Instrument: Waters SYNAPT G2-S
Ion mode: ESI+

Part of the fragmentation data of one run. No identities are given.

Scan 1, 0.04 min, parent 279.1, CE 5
strong (>30%): 201.0 279.1
medium (5-30%): 150.6 173.1 186.1 204.7 209.9 222.6 230.9 240.3
weak (<5%): 52.3 56.3 63.3 109.1 126.9 129.1 130.2 152.2 166.9 171.0 174.1 201.7 202.1 223.6

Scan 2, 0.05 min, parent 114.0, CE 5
strong (>30%): 72.9 97.0 114.0

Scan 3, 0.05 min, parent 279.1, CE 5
strong (>30%): 279.1
medium (5-30%): 195.1 201.0 263.8
weak (<5%): 77.7 91.7 128.1 173.1 202.1 213.9 239.9 242.7 279.5

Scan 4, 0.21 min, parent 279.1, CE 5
strong (>30%): 279.1
medium (5-30%): 74.1 171.0 174.8 201.0 201.1 235.3
weak (<5%): 77.6 83.4 95.6 121.8 126.8 168.8 170.7 181.0 187.8 202.5 253.3 263.9 279.1 279.4

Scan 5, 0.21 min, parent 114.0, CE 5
strong (>30%): 66.7 86.9 97.0 114.0

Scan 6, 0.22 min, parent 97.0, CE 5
strong (>30%): 60.3

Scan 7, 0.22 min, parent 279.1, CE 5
strong (>30%): 279.1
medium (5-30%): 127.2 173.0 201.0 263.2
weak (<5%): 183.0 201.6 202.1

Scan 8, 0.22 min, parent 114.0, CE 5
strong (>30%): 63.8 114.0
medium (5-30%): 72.9

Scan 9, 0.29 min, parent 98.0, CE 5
strong (>30%): 82.4 92.9

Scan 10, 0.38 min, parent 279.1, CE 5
strong (>30%): 279.1
medium (5-30%): 136.1 155.1 201.0 201.0 240.9 242.2 273.1
weak (<5%): 67.5 135.9 192.6 202.1 235.1 235.5 240.0 273.6 277.2

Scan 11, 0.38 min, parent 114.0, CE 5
strong (>30%): 71.9 72.9 99.0 114.0

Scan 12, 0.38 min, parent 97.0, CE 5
strong (>30%): 76.2
